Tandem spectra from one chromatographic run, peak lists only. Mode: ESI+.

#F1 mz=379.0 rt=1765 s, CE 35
[
310.9,999
309.9,288
]

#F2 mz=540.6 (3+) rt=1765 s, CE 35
[
736.3,999
681.3,131
527.4,729
525.4,128
522.8,210
492.1,145
487.1,165
431.3,352
422.5,108
420.5,300
368.6,290
327.3,205
249.3,201
228.1,232
]

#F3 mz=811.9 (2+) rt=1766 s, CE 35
[
1222.5,127
1166.6,109
1165.6,203
1164.7,128
802.2,85
794.1,92
788.7,367
737.5,810
736.8,999
728.6,97
723.0,204
681.0,318
680.2,473
666.4,197
]

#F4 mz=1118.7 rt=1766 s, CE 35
[
1087.0,133
1085.7,999
956.3,250
830.0,590
710.9,345
649.4,262
621.3,517
547.2,326
328.2,320
]

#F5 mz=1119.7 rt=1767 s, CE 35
[
1070.2,762
971.5,723
877.2,925
839.3,755
759.9,999
648.3,590
632.2,197
458.5,341
]

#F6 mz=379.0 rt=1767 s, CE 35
[
311.0,999
310.1,399
]

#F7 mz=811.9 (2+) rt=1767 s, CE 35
[
1166.6,153
1165.6,215
1164.8,119
1066.5,88
794.0,135
789.0,224
788.4,116
737.5,999
736.7,993
723.5,120
722.8,142
681.0,480
680.2,584
666.6,168
]

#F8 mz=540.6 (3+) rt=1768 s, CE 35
[
1155.9,498
722.3,349
523.4,734
522.4,999
462.7,222
437.5,367
427.2,213
406.5,380
405.0,233
385.2,324
358.3,427
349.4,499
313.2,633
178.1,622
]

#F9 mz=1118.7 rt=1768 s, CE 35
[
1100.2,999
990.5,302
989.0,216
955.8,337
937.1,147
809.6,933
795.7,229
794.2,65
756.8,250
501.3,268
]

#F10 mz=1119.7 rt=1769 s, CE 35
[
1101.0,213
1092.1,309
1075.8,502
1074.7,606
1036.9,461
1033.8,296
1019.9,384
990.4,274
895.7,999
814.5,206
763.2,225
757.1,299
513.4,468
457.1,419
]

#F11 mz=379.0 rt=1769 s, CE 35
[
311.0,999
310.0,384
]

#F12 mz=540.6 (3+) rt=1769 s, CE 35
[
992.3,432
523.2,999
498.2,410
496.5,214
491.3,170
490.7,210
482.0,687
467.9,265
406.1,213
378.0,186
327.1,246
287.5,261
259.2,267
256.1,216
]

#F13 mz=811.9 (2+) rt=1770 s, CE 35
[
1166.5,149
1165.6,265
1164.5,103
1066.5,108
802.2,99
794.1,112
788.6,256
737.5,993
736.8,999
723.1,242
680.9,236
680.3,627
667.1,108
666.3,125
]

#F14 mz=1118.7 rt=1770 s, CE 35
[
1026.8,996
1014.7,246
1004.5,300
982.7,529
870.6,644
848.3,245
780.3,824
673.7,999
658.6,624
615.2,387
587.3,336
421.2,700
]

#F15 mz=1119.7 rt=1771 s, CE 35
[
1091.7,326
1073.6,999
1065.3,153
1047.0,683
1039.1,519
983.2,224
891.3,152
810.7,176
655.5,318
534.3,540
]

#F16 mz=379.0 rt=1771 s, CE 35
[
311.1,999
310.2,460
]

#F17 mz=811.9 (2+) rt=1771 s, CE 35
[
1222.6,95
1166.5,65
1165.6,206
1164.5,90
802.2,77
793.9,141
788.6,227
737.5,478
736.8,999
723.6,75
722.8,95
681.0,247
680.2,453
666.3,138
]

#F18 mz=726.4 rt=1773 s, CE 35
[
708.5,811
707.6,489
694.3,310
628.4,440
627.2,411
613.5,846
612.6,282
611.7,475
609.0,758
564.9,271
564.3,999
399.8,278
353.0,426
342.4,333
]

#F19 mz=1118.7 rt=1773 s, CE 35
[
1100.2,838
956.5,217
927.7,489
682.2,999
518.9,303
]

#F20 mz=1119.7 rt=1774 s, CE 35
[
1092.9,999
851.8,940
739.2,770
613.3,968
605.2,221
521.1,540
513.8,616
]

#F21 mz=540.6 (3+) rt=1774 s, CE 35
[
809.4,134
737.0,213
736.3,999
525.8,144
522.6,280
499.1,83
481.7,61
467.2,93
414.1,40
379.0,130
330.5,91
327.0,147
295.2,69
197.0,53
]

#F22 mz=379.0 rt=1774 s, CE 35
[
311.0,999
310.0,378
]

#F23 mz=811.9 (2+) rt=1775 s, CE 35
[
1222.6,101
1166.6,108
1165.5,193
1164.5,88
793.7,79
789.0,155
788.4,174
737.5,599
736.8,999
723.6,82
722.8,113
680.5,718
667.0,83
666.3,154
]

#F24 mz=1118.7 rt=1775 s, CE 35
[
1100.0,249
1091.8,397
1074.7,144
1068.5,238
1055.3,367
986.4,440
980.0,247
911.2,330
849.6,479
843.3,242
836.0,999
776.1,266
651.0,219
510.5,166
]

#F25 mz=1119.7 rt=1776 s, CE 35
[
1071.1,301
1008.9,516
1007.7,191
987.1,999
942.7,166
878.9,254
833.7,262
812.4,586
791.0,592
730.3,432
677.2,172
607.4,557
563.3,473
541.0,358
]

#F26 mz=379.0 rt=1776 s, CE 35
[
310.9,999
309.9,344
]

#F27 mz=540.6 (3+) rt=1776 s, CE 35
[
804.5,492
736.2,607
525.8,410
523.0,450
519.4,313
513.5,999
508.7,778
505.1,637
475.0,368
473.9,387
460.0,891
411.7,303
378.1,222
310.1,243
]

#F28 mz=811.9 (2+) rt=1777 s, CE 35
[
1166.5,154
1165.6,205
1164.6,90
802.3,73
794.5,82
793.7,80
789.5,91
788.6,305
737.5,790
736.7,999
722.9,140
680.9,386
680.2,471
666.6,166
]

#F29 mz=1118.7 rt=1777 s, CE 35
[
1101.1,373
1091.5,999
683.5,281
667.3,403
650.0,204
520.4,503
487.4,113
]

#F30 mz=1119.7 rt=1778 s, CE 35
[
1073.5,304
1061.5,361
1026.3,406
1006.7,999
911.3,684
891.0,412
881.1,436
846.1,310
792.5,357
768.7,314
723.5,885
719.4,675
492.7,227
363.1,474
]

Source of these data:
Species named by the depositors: Brassica oleracea var. capitata
MS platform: LTQ-FT (Thermo Fisher Scientific)
Run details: treatment: 6t compost; cultivar: YR Seisyun; organism: Brassica oleracea var. capitata; tissue: leaf
Project: Effect of compost for cabbage metabolites
Accession: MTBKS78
